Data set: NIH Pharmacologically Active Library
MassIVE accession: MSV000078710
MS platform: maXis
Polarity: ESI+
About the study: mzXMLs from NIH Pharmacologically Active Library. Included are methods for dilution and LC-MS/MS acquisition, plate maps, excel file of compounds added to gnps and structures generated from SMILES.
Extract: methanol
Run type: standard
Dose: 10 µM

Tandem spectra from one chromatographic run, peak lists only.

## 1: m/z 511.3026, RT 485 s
74.036;33%, 86.974;36%, 88.123;36%, 121.099;39%, 122.888;39%, 135.120;35%,
145.104;37%, 158.968;29%, 188.116;39%, 218.885;35%, 220.883;46%, 256.209;30%,
296.025;35%, 297.794;31%, 311.329;31%, 316.796;30%, 326.825;36%, 334.803;29%,
344.147;39%, 408.785;30%, 415.289;30%, 449.674;36%, 453.790;31%, 478.778;32%,
487.317;43%, 509.337;54%, 509.375;68%, 511.296;100%

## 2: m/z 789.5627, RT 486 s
117.092;34%, 124.848;37%, 143.082;35%, 157.121;34%, 189.094;49%, 205.077;36%,
207.100;43%, 207.122;39%, 217.084;35%, 235.089;60%, 251.097;61%, 261.075;38%,
279.083;100%, 297.109;47%, 300.169;37%, 393.146;52%, 495.266;44%, 505.276;44%,
548.291;35%, 551.315;37%, 561.351;73%, 617.390;67%, 674.282;33%, 693.943;35%,
786.527;42%, 787.048;57%, 787.548;35%, 788.044;39%

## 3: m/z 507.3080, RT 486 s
94.890;26%, 95.080;28%, 123.941;25%, 184.895;27%, 189.914;31%, 190.218;25%,
195.222;30%, 199.120;31%, 215.147;29%, 229.112;36%, 231.860;25%, 234.150;24%,
265.055;62%, 265.100;25%, 269.859;28%, 287.175;24%, 321.124;51%, 342.266;27%,
351.160;25%, 378.178;27%, 406.342;29%, 407.261;29%, 445.203;25%, 446.236;25%,
465.408;28%, 488.390;28%, 503.222;25%, 505.330;100%

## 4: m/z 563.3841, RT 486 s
65.926;56%, 108.078;77%, 158.960;59%, 170.094;65%, 182.895;56%, 187.039;65%,
188.020;59%, 200.868;56%, 215.123;76%, 227.144;58%, 245.773;71%, 265.071;70%,
277.063;83%, 310.298;53%, 320.174;77%, 340.082;73%, 358.655;67%, 496.020;55%,
496.844;65%, 503.454;71%, 519.373;56%, 523.377;79%, 524.402;55%, 525.406;58%,
559.518;62%, 561.139;62%, 561.252;59%, 561.402;100%

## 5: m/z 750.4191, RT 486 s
107.046;19%, 175.128;33%, 242.845;20%, 250.148;18%, 268.168;17%, 311.288;17%,
333.079;20%, 385.662;20%, 387.213;20%, 411.772;19%, 471.183;19%, 487.216;18%,
488.178;20%, 493.324;24%, 538.584;19%, 568.375;28%, 571.060;19%, 585.721;19%,
632.414;19%, 653.324;39%, 693.347;37%, 696.362;18%, 709.384;100%, 710.387;90%,
711.376;92%, 712.380;35%, 721.789;19%, 748.544;20%

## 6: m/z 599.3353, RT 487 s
108.093;89%, 123.113;89%, 132.964;64%, 145.094;66%, 148.072;89%, 174.092;70%,
175.049;82%, 184.903;100%, 185.884;68%, 189.020;66%, 189.171;77%, 215.138;86%,
263.107;79%, 266.911;66%, 275.270;64%, 283.257;88%, 284.283;71%, 298.179;71%,
335.189;88%, 357.284;75%, 358.350;91%, 363.154;66%, 363.283;79%, 391.196;68%,
406.198;73%, 411.179;71%, 517.379;68%, 596.482;68%

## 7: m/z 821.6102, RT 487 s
121.048;77%, 135.040;85%, 162.138;84%, 165.065;75%, 229.014;64%, 241.139;64%,
242.006;62%, 243.944;66%, 318.058;64%, 346.784;74%, 362.158;69%, 367.789;74%,
377.238;85%, 387.783;87%, 395.752;62%, 401.921;92%, 402.220;87%, 420.215;72%,
474.910;62%, 483.222;69%, 490.137;69%, 506.558;93%, 520.953;67%, 525.314;100%,
591.393;100%, 627.044;61%, 630.883;61%, 818.515;75%

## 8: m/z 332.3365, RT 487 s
67.074;11%, 91.094;10%, 147.095;10%, 148.116;12%, 150.097;12%, 157.958;11%,
158.093;10%, 160.031;10%, 173.085;10%, 175.096;10%, 180.997;10%, 218.161;10%,
227.120;10%, 230.150;30%, 238.070;11%, 240.264;22%, 247.197;11%, 261.142;12%,
280.849;11%, 282.737;10%, 288.231;11%, 300.230;13%, 301.225;11%, 314.247;69%,
315.251;25%, 316.258;12%, 318.175;10%, 330.276;100%

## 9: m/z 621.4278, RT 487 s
54.963;45%, 111.116;57%, 132.048;50%, 149.137;40%, 162.907;50%, 185.883;45%,
187.148;44%, 216.922;42%, 219.179;45%, 226.212;42%, 244.119;38%, 282.820;47%,
284.204;39%, 309.285;43%, 317.860;41%, 340.370;46%, 343.010;41%, 345.199;44%,
356.213;38%, 402.799;41%, 449.357;38%, 465.219;41%, 511.389;40%, 563.409;40%,
602.041;53%, 610.937;39%, 619.381;100%, 619.435;51%

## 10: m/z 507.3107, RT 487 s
123.036;15%, 123.118;17%, 136.125;22%, 174.144;22%, 191.106;20%, 195.892;20%,
241.167;25%, 257.188;20%, 265.057;17%, 286.110;19%, 287.880;19%, 311.290;15%,
314.805;27%, 320.152;16%, 321.140;20%, 361.268;15%, 362.177;18%, 406.775;17%,
424.777;15%, 437.234;16%, 458.248;15%, 462.193;24%, 465.296;20%, 495.479;17%,
504.280;23%, 505.326;100%, 505.398;19%, 505.434;19%

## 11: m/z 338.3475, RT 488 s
93.073;33%, 97.102;34%, 100.071;31%, 106.072;29%, 107.089;27%, 109.101;63%,
111.081;36%, 111.117;83%, 114.089;49%, 116.051;32%, 118.089;27%, 121.103;31%,
123.120;29%, 125.139;49%, 128.106;68%, 135.118;100%, 146.982;32%, 150.139;44%,
153.130;33%, 163.152;38%, 197.117;33%, 223.232;32%, 240.293;28%, 256.261;34%,
265.252;31%, 303.297;27%, 311.143;32%, 321.304;38%

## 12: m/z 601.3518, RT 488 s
95.090;46%, 163.112;39%, 184.900;38%, 201.136;41%, 245.885;41%, 290.683;42%,
291.104;43%, 342.240;37%, 346.799;44%, 355.080;52%, 360.822;61%, 365.219;40%,
366.222;48%, 367.201;51%, 396.370;48%, 404.142;43%, 440.704;40%, 456.256;59%,
465.021;39%, 472.428;42%, 476.534;40%, 501.964;40%, 542.425;41%, 560.375;42%,
563.390;38%, 577.350;48%, 599.325;100%, 599.463;68%

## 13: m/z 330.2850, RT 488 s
123.894;19%, 158.101;21%, 164.029;22%, 177.027;21%, 184.114;21%, 190.138;26%,
193.961;26%, 203.256;27%, 204.865;20%, 217.013;37%, 224.861;26%, 231.166;21%,
241.275;25%, 243.948;20%, 246.210;24%, 248.925;22%, 249.123;20%, 257.182;19%,
285.195;22%, 294.015;20%, 294.988;19%, 295.323;26%, 300.228;79%, 301.177;21%,
310.269;23%, 314.205;25%, 314.246;100%, 315.252;43%

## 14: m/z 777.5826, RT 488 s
115.074;76%, 117.094;85%, 135.116;79%, 164.151;100%, 175.125;68%, 187.072;63%,
197.067;61%, 199.103;87%, 235.071;77%, 265.962;63%, 335.211;63%, 378.383;76%,
409.272;95%, 447.288;82%, 457.417;65%, 460.146;65%, 475.231;69%, 551.305;63%,
555.312;73%, 630.103;94%, 657.324;68%, 670.921;73%, 684.459;77%, 721.436;60%,
727.495;60%, 774.172;63%, 774.593;61%, 775.563;69%

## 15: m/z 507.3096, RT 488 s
93.055;17%, 105.066;19%, 111.040;14%, 151.110;16%, 171.093;16%, 184.879;15%,
239.144;14%, 246.860;16%, 254.082;13%, 264.967;15%, 274.211;16%, 286.238;14%,
315.819;16%, 318.190;20%, 323.187;15%, 337.096;17%, 338.195;17%, 356.085;15%,
399.232;19%, 403.183;14%, 432.209;14%, 435.222;17%, 447.242;15%, 465.335;18%,
477.895;14%, 504.289;22%, 505.332;100%, 507.310;13%

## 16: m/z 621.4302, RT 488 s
138.059;82%, 170.157;62%, 188.974;72%, 191.106;82%, 197.962;70%, 201.085;75%,
208.036;62%, 309.198;70%, 310.280;72%, 311.292;73%, 369.363;67%, 373.225;65%,
403.211;68%, 408.206;62%, 416.133;85%, 430.081;72%, 430.295;83%, 504.316;73%,
505.299;72%, 517.461;75%, 561.823;100%, 571.982;77%, 596.885;65%, 597.124;75%,
601.352;70%, 618.930;80%, 619.487;83%, 619.893;70%

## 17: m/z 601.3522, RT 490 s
98.985;69%, 133.981;77%, 184.882;69%, 229.147;63%, 235.051;73%, 253.043;58%,
282.215;66%, 309.118;61%, 331.248;61%, 369.295;64%, 381.243;59%, 389.263;72%,
435.223;86%, 447.769;77%, 502.504;66%, 506.362;75%, 549.284;59%, 561.352;64%,
562.399;59%, 597.358;78%, 597.896;59%, 599.322;73%, 599.403;80%, 599.523;100%,
599.627;63%

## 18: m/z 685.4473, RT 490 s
159.958;36%, 159.991;40%, 177.120;100%, 179.048;46%, 221.046;39%, 229.165;45%,
230.112;38%, 241.078;52%, 281.050;38%, 295.108;39%, 332.187;54%, 343.033;39%,
353.125;35%, 355.084;40%, 359.028;44%, 420.265;42%, 435.252;37%, 476.991;38%,
497.253;36%, 505.220;35%, 524.321;36%, 539.486;34%, 566.347;43%, 567.338;54%,
610.825;37%, 629.520;38%, 633.621;36%, 683.421;84%

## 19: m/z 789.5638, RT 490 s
160.082;19%, 189.093;46%, 205.022;20%, 205.082;19%, 207.100;35%, 208.103;19%,
215.033;19%, 217.088;33%, 235.095;22%, 237.102;24%, 251.084;40%, 261.078;31%,
279.086;100%, 297.096;21%, 329.327;19%, 353.165;22%, 393.163;20%, 438.276;19%,
453.362;26%, 505.284;30%, 617.412;26%, 618.396;34%, 618.433;20%, 729.529;37%,
786.042;22%, 786.569;34%, 787.337;19%, 787.553;46%

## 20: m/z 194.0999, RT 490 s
50.018;35%, 76.995;21%, 121.084;39%, 127.058;35%, 131.076;32%, 134.904;26%,
142.070;27%, 147.091;21%, 148.108;29%, 150.114;37%, 151.050;41%, 151.992;8%,
152.061;100%, 153.064;28%, 163.047;35%, 164.039;32%, 167.007;9%, 167.082;36%,
169.063;26%, 177.051;22%, 177.075;41%, 177.971;30%, 178.069;35%, 180.091;21%,
192.085;29%

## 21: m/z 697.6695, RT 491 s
133.091;6%, 151.115;6%, 158.963;6%, 162.176;5%, 219.182;6%, 221.090;8%,
223.064;7%, 226.970;6%, 238.243;6%, 266.300;5%, 268.148;5%, 299.063;5%,
317.136;6%, 340.861;5%, 355.069;10%, 358.301;5%, 360.255;5%, 360.324;100%,
361.323;22%, 362.333;11%, 403.259;6%, 415.038;5%, 467.338;6%, 548.678;5%,
554.371;5%, 633.416;5%, 645.348;6%, 692.502;5%

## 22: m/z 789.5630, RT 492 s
86.991;48%, 115.153;41%, 187.076;63%, 189.092;60%, 193.095;44%, 215.072;47%,
219.065;48%, 233.076;85%, 235.086;44%, 251.090;65%, 251.718;42%, 261.079;77%,
279.084;98%, 280.087;77%, 297.094;89%, 393.179;43%, 438.180;44%, 453.328;44%,
495.259;59%, 505.271;100%, 617.404;74%, 618.415;76%, 621.366;50%, 729.529;58%,
786.562;77%, 787.533;42%, 787.581;85%, 788.024;65%

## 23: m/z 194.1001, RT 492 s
58.044;43%, 59.049;67%, 116.052;51%, 125.903;60%, 133.070;63%, 133.951;43%,
134.989;71%, 135.068;53%, 136.027;55%, 136.106;51%, 139.060;63%, 140.054;51%,
152.063;100%, 153.078;43%, 154.075;40%, 155.045;27%, 163.128;68%, 165.078;57%,
166.069;51%, 167.071;64%, 168.073;51%, 169.066;47%, 176.080;51%, 177.051;72%,
178.071;44%, 179.072;67%, 185.987;28%, 192.084;49%

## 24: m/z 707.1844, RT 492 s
65.895;44%, 152.027;43%, 155.028;43%, 193.997;45%, 194.097;46%, 207.036;45%,
226.049;45%, 258.978;50%, 262.182;43%, 266.014;45%, 268.014;74%, 286.009;53%,
286.966;46%, 287.015;61%, 299.058;70%, 304.156;73%, 341.015;73%, 344.756;52%,
355.064;53%, 357.068;100%, 361.016;62%, 437.297;44%, 495.251;51%, 554.356;58%,
683.122;44%, 692.528;47%, 705.488;82%, 705.684;43%

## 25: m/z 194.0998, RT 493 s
49.904;29%, 51.029;35%, 76.955;28%, 92.054;35%, 115.052;24%, 118.067;33%,
130.066;35%, 137.930;27%, 139.052;35%, 140.051;37%, 140.169;33%, 151.064;38%,
152.061;51%, 153.062;24%, 157.109;41%, 165.069;100%, 166.070;31%, 167.068;24%,
167.092;26%, 168.082;34%, 169.063;23%, 177.117;29%, 178.065;35%, 179.069;28%,
179.904;21%, 180.157;21%, 187.129;26%, 192.083;62%

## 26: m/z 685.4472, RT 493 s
109.099;44%, 133.086;45%, 141.985;49%, 184.890;65%, 186.145;44%, 187.145;64%,
195.066;59%, 219.218;58%, 221.075;48%, 225.049;93%, 225.193;44%, 275.095;50%,
287.016;48%, 299.053;52%, 349.171;55%, 355.076;100%, 356.060;55%, 359.828;48%,
366.184;49%, 400.992;52%, 407.314;49%, 465.296;51%, 548.654;55%, 597.279;47%,
613.749;49%, 677.215;44%, 683.101;44%, 683.432;96%

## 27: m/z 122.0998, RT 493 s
78.029;22%, 90.092;22%, 92.050;28%, 102.876;18%, 103.054;20%, 106.071;52%,
107.074;100%, 108.062;27%, 108.081;25%, 120.085;22%

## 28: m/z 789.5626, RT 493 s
83.115;47%, 131.098;68%, 157.099;42%, 158.093;37%, 158.970;39%, 189.095;53%,
207.103;61%, 216.921;40%, 219.061;43%, 265.956;40%, 279.088;100%, 327.188;43%,
383.129;40%, 445.925;50%, 449.311;41%, 464.974;46%, 505.272;65%, 563.390;50%,
589.730;40%, 617.393;79%, 674.461;50%, 677.430;62%, 679.454;39%, 729.524;46%,
730.510;65%, 730.556;79%, 786.590;46%, 787.063;40%

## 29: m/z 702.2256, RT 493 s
102.921;31%, 149.043;44%, 207.033;29%, 208.036;36%, 217.119;30%, 223.067;73%,
225.040;92%, 227.012;40%, 266.993;72%, 281.048;100%, 283.041;33%, 285.006;63%,
286.128;42%, 302.065;29%, 315.183;33%, 322.168;36%, 341.020;45%, 343.999;30%,
355.073;69%, 355.781;33%, 357.062;36%, 359.025;73%, 361.036;31%, 425.343;34%,
464.665;36%, 645.364;57%, 683.444;31%, 700.555;35%

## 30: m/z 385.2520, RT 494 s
102.012;86%, 107.093;12%, 111.026;9%, 118.973;19%, 119.973;11%, 129.979;9%,
137.134;10%, 149.137;9%, 156.075;9%, 160.995;100%, 162.004;11%, 162.985;10%,
163.000;8%, 165.111;8%, 171.179;11%, 182.113;9%, 197.114;8%, 204.908;11%,
211.119;8%, 231.095;15%, 261.148;9%, 273.120;71%, 275.112;9%, 275.119;9%,
286.221;8%, 296.333;8%, 368.358;9%

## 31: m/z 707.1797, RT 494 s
65.971;31%, 150.131;31%, 159.083;33%, 159.151;28%, 175.033;29%, 224.909;31%,
226.128;28%, 285.007;31%, 301.049;32%, 307.133;29%, 322.154;44%, 357.076;44%,
358.073;34%, 374.105;32%, 383.141;32%, 408.258;36%, 418.944;28%, 435.297;29%,
482.938;36%, 554.375;30%, 560.677;39%, 591.461;31%, 635.405;34%, 649.059;32%,
672.396;29%, 705.458;75%, 705.550;41%, 707.172;100%

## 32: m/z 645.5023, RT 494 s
108.088;71%, 126.061;71%, 129.991;77%, 160.102;77%, 175.146;64%, 184.168;66%,
214.977;80%, 247.254;73%, 254.158;70%, 289.165;79%, 291.118;66%, 297.084;82%,
297.248;70%, 317.087;84%, 318.822;91%, 375.244;70%, 390.260;71%, 409.272;100%,
463.310;77%, 484.754;80%, 502.231;68%, 524.320;88%, 560.554;70%, 587.292;68%,
640.417;79%, 641.959;75%, 642.514;68%, 642.973;79%

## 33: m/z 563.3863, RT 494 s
142.942;36%, 158.968;51%, 163.115;43%, 164.108;47%, 172.107;39%, 184.887;34%,
203.103;40%, 203.140;35%, 214.117;35%, 265.975;37%, 300.956;31%, 307.199;46%,
307.272;31%, 308.337;61%, 317.133;34%, 331.106;33%, 350.158;32%, 359.757;48%,
362.283;35%, 457.277;37%, 511.416;39%, 523.368;33%, 523.418;32%, 559.448;81%,
560.378;59%, 561.393;100%, 561.430;73%, 561.865;41%

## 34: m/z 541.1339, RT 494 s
107.086;45%, 133.091;52%, 149.034;62%, 150.089;58%, 176.141;52%, 182.097;50%,
184.890;60%, 199.002;56%, 209.034;47%, 215.129;45%, 231.012;53%, 233.186;51%,
242.111;49%, 266.940;55%, 283.041;72%, 285.205;45%, 286.016;45%, 299.074;45%,
327.199;51%, 351.164;45%, 360.248;47%, 376.331;45%, 398.116;47%, 513.354;52%,
516.845;51%, 537.855;65%, 539.333;50%, 539.416;100%

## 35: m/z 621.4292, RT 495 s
122.095;43%, 124.085;78%, 148.111;48%, 151.135;55%, 191.031;43%, 196.177;59%,
245.193;43%, 273.184;61%, 305.231;47%, 340.359;43%, 345.070;44%, 394.245;77%,
395.277;51%, 399.137;44%, 447.301;47%, 455.195;50%, 496.258;59%, 498.292;57%,
511.271;100%, 551.335;47%, 556.706;59%, 567.318;51%, 579.406;50%, 618.376;82%,
618.507;44%, 619.125;47%, 619.406;65%, 619.913;50%

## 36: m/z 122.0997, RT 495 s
49.023;19%, 49.975;16%, 93.061;36%, 97.986;21%, 103.066;14%, 105.941;13%,
106.023;17%, 106.066;100%, 107.072;42%, 108.072;24%, 120.078;25%, 122.097;40%

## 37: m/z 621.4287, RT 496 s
87.890;49%, 95.890;53%, 107.962;44%, 122.095;49%, 226.174;43%, 245.224;42%,
260.714;47%, 331.030;53%, 358.369;55%, 368.205;54%, 487.260;54%, 487.326;42%,
497.320;66%, 497.444;44%, 511.260;45%, 528.993;54%, 540.342;47%, 544.082;48%,
551.363;46%, 556.350;49%, 566.323;61%, 567.281;43%, 568.386;43%, 573.364;71%,
589.716;56%, 618.435;98%, 619.424;100%, 619.513;82%

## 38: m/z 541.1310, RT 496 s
109.103;44%, 136.013;47%, 136.113;51%, 137.132;45%, 157.099;49%, 165.155;45%,
184.890;100%, 185.887;44%, 187.140;53%, 188.031;47%, 197.031;46%, 211.024;47%,
222.133;47%, 235.203;47%, 302.079;55%, 305.319;54%, 311.291;47%, 314.329;45%,
339.146;46%, 364.309;46%, 417.024;46%, 437.331;61%, 468.289;67%, 471.324;55%,
500.797;54%, 501.447;51%, 539.273;51%, 539.458;45%

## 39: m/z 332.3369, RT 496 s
91.052;88%, 96.978;94%, 132.078;28%, 134.105;24%, 152.086;90%, 155.162;82%,
184.125;56%, 188.102;82%, 195.097;98%, 214.123;100%, 229.147;90%, 240.268;94%,
241.273;14%, 243.038;60%, 250.202;80%, 260.114;76%, 264.116;62%, 276.212;72%,
318.126;82%, 330.187;70%, 330.274;64%

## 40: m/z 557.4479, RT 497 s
90.977;58%, 132.992;54%, 145.101;50%, 163.151;64%, 187.151;54%, 191.178;58%,
206.044;62%, 215.083;62%, 219.115;68%, 250.073;58%, 263.111;53%, 270.268;100%,
279.071;59%, 288.188;66%, 299.132;58%, 336.309;68%, 336.737;57%, 350.218;51%,
353.918;57%, 369.302;54%, 375.170;53%, 397.100;57%, 405.188;53%, 446.287;51%,
473.264;72%, 513.426;62%, 514.415;55%, 554.376;61%

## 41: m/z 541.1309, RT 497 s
117.085;89%, 122.091;86%, 130.991;84%, 136.006;98%, 147.065;80%, 149.045;86%,
155.038;88%, 161.131;80%, 161.832;68%, 184.878;70%, 187.151;95%, 192.973;73%,
215.062;79%, 225.943;71%, 227.769;77%, 245.230;71%, 283.270;79%, 285.259;79%,
297.136;89%, 299.077;79%, 302.076;77%, 303.055;73%, 309.184;88%, 339.272;79%,
344.250;82%, 366.862;100%, 504.916;84%, 538.315;73%

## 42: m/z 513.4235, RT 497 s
83.871;44%, 107.973;45%, 121.092;51%, 124.107;49%, 162.128;45%, 184.879;48%,
188.914;53%, 212.046;44%, 215.176;46%, 230.187;45%, 231.197;55%, 233.113;58%,
240.183;58%, 242.787;54%, 244.163;50%, 244.801;79%, 258.179;43%, 274.809;66%,
317.229;48%, 352.127;50%, 353.260;59%, 431.416;44%, 461.420;54%, 466.461;62%,
510.475;50%, 511.251;66%, 511.408;100%, 511.514;45%

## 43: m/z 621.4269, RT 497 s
109.024;59%, 122.100;45%, 129.991;51%, 146.146;46%, 169.944;52%, 183.100;45%,
186.093;45%, 222.207;49%, 247.242;56%, 250.183;44%, 251.191;47%, 284.292;53%,
292.883;62%, 338.331;47%, 340.347;47%, 342.097;58%, 372.837;62%, 398.879;54%,
439.222;46%, 481.190;47%, 537.265;46%, 579.438;46%, 580.372;52%, 583.330;89%,
618.413;52%, 618.432;45%, 619.396;100%, 619.550;52%

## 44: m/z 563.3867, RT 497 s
109.099;34%, 123.118;100%, 154.093;40%, 158.963;37%, 184.090;39%, 187.154;42%,
209.118;35%, 219.215;42%, 223.107;39%, 226.962;41%, 240.266;41%, 247.135;41%,
251.056;47%, 259.174;44%, 262.195;32%, 274.894;33%, 281.293;39%, 313.201;32%,
314.188;35%, 376.088;38%, 393.286;32%, 449.235;40%, 525.324;56%, 526.401;34%,
545.280;36%, 552.947;38%, 561.401;80%, 561.529;41%

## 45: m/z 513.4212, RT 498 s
117.053;100%, 123.116;69%, 149.126;100%, 159.121;90%, 174.042;71%, 176.141;90%,
183.119;73%, 197.118;88%, 201.857;79%, 202.160;92%, 202.219;71%, 226.953;77%,
229.816;90%, 262.892;85%, 269.820;71%, 286.117;85%, 302.211;73%, 317.158;98%,
336.822;90%, 364.267;73%, 408.798;98%, 438.760;100%, 439.198;71%, 454.316;85%,
490.442;96%, 498.474;83%, 510.827;100%, 511.398;86%

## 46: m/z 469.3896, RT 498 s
110.103;13%, 121.086;14%, 123.122;13%, 129.984;15%, 146.091;14%, 147.105;14%,
148.123;14%, 149.130;19%, 163.039;12%, 185.115;12%, 204.100;15%, 205.096;14%,
213.146;19%, 230.163;21%, 246.916;12%, 249.136;15%, 255.815;13%, 281.153;14%,
287.179;12%, 302.204;13%, 311.294;13%, 397.818;16%, 410.308;13%, 453.421;13%,
466.281;17%, 466.397;13%, 467.383;22%, 469.384;100%

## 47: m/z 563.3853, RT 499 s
95.084;49%, 118.024;58%, 147.074;63%, 163.143;51%, 184.890;48%, 200.863;46%,
226.971;45%, 249.151;52%, 262.753;62%, 270.959;52%, 293.882;58%, 363.121;46%,
371.240;46%, 373.387;49%, 374.257;82%, 389.223;51%, 389.267;53%, 393.199;59%,
407.342;56%, 411.999;59%, 438.310;62%, 449.413;61%, 505.337;72%, 523.392;49%,
530.221;49%, 560.358;51%, 560.492;62%, 561.391;100%

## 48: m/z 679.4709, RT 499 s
158.958;14%, 221.075;15%, 226.947;17%, 255.146;14%, 265.960;16%, 276.845;17%,
309.198;14%, 311.302;16%, 340.336;19%, 419.270;14%, 439.200;25%, 441.206;24%,
496.810;16%, 509.300;17%, 516.806;16%, 543.446;20%, 551.335;16%, 565.382;22%,
571.398;20%, 608.409;16%, 610.392;18%, 643.317;16%, 647.752;16%, 661.470;15%,
664.448;15%, 676.410;17%, 677.456;24%, 679.462;100%

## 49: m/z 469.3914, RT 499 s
129.988;100%, 135.119;34%, 140.146;37%, 158.096;32%, 184.879;27%, 185.120;27%,
186.091;36%, 195.105;30%, 244.206;30%, 271.149;23%, 271.198;29%, 336.236;27%,
348.845;29%, 354.263;30%, 392.292;27%, 408.247;20%, 410.320;31%, 411.313;27%,
411.963;28%, 426.231;26%, 429.822;26%, 430.334;25%, 441.833;40%, 460.544;30%,
467.330;33%, 467.380;25%, 467.511;31%, 467.808;26%

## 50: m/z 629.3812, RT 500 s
67.028;17%, 107.971;20%, 184.901;19%, 190.117;23%, 225.901;25%, 264.773;20%,
284.809;21%, 301.326;17%, 312.296;17%, 339.375;19%, 341.365;15%, 342.219;27%,
371.079;19%, 375.305;22%, 406.275;18%, 465.975;24%, 473.290;16%, 517.593;18%,
519.252;18%, 546.224;22%, 547.341;21%, 589.055;17%, 595.725;15%, 606.421;19%,
611.519;20%, 617.173;18%, 626.402;45%, 629.373;100%

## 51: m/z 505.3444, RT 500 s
107.969;59%, 109.099;58%, 133.100;67%, 147.113;58%, 150.996;62%, 167.138;57%,
177.154;51%, 184.895;51%, 203.148;78%, 219.212;68%, 232.224;65%, 236.107;67%,
243.131;75%, 254.876;46%, 259.235;57%, 267.881;51%, 301.174;74%, 311.126;55%,
319.246;46%, 355.835;52%, 447.264;55%, 459.225;65%, 465.327;100%, 484.339;67%,
495.564;55%, 503.291;61%, 503.381;51%, 503.421;58%
